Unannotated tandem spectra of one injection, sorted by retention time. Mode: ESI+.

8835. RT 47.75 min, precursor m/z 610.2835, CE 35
(195.1666,15)
(365.1714,11)
(368.1743,11)
(397.2592,94)
(398.3466,27)
(436.2170,15)
(448.2210,100)
(449.2097,28)
(577.3151,21)
(578.3967,10)

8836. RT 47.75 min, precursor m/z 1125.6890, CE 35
(995.6056,8)
(996.6105,7)
(1038.5750,4)
(1039.6184,3)
(1066.6356,100)
(1067.6357,96)
(1096.6259,4)
(1097.6514,3)
(1106.6541,22)
(1107.6567,24)

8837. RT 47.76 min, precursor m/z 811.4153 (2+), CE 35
(666.1248,11)
(679.8306,23)
(680.5175,29)
(722.6773,12)
(736.6044,100)
(737.4352,21)
(788.2109,17)
(793.6091,7)
(1164.5349,17)
(1165.5265,9)

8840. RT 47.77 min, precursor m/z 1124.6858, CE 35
(864.4657,2)
(994.5804,6)
(995.5663,7)
(1038.6783,3)
(1065.6587,76)
(1066.6006,100)
(1095.5974,3)
(1096.6440,4)
(1105.6624,18)
(1106.6682,26)

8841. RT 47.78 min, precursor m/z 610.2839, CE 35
(195.0880,13)
(365.2419,13)
(368.1469,12)
(397.2693,95)
(398.2960,28)
(436.1375,14)
(448.2122,100)
(449.2123,32)
(577.2678,23)
(578.2638,12)

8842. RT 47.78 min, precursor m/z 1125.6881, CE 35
(995.6230,4)
(996.5876,6)
(1039.6174,5)
(1066.0420,15)
(1066.8374,64)
(1067.6807,100)
(1096.7853,3)
(1097.7589,4)
(1106.6221,13)
(1107.6311,32)

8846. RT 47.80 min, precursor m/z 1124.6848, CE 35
(994.4971,5)
(995.6455,7)
(1038.5896,5)
(1065.6401,63)
(1066.6282,100)
(1067.6221,2)
(1095.6849,2)
(1096.6687,3)
(1105.6892,14)
(1106.6458,25)

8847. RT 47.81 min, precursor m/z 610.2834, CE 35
(195.1331,14)
(365.1957,13)
(368.1664,11)
(397.3014,97)
(398.2943,25)
(436.1108,13)
(448.2682,100)
(449.2816,25)
(577.2808,23)
(578.3331,10)

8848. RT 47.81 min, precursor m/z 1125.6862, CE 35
(995.6598,6)
(996.6279,8)
(1038.7217,3)
(1039.6101,5)
(1066.1478,22)
(1066.9005,85)
(1067.7328,100)
(1097.7836,5)
(1106.6526,17)
(1107.6870,33)

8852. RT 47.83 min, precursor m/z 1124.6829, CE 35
(994.6318,6)
(995.6394,8)
(1037.7109,2)
(1038.6461,4)
(1065.6608,68)
(1066.6169,100)
(1095.6748,3)
(1096.6234,3)
(1105.6577,16)
(1106.6157,24)

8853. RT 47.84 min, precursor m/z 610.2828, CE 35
(195.1021,15)
(365.2136,12)
(368.2099,11)
(397.2606,99)
(398.2784,24)
(436.0368,15)
(448.2637,100)
(449.2607,27)
(577.2768,24)
(578.3494,10)

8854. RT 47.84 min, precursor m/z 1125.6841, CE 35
(995.7043,6)
(996.6467,5)
(1038.5612,3)
(1039.6060,3)
(1066.5905,100)
(1067.6296,80)
(1096.6689,4)
(1097.7361,4)
(1106.6396,22)
(1107.6516,22)

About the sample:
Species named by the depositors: Brassica oleracea var. capitata
Instrument: LTQ-FT (Thermo Fisher Scientific)
Sample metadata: organism: Brassica oleracea var. capitata; tissue: leaf; cultivar: T-767
Project: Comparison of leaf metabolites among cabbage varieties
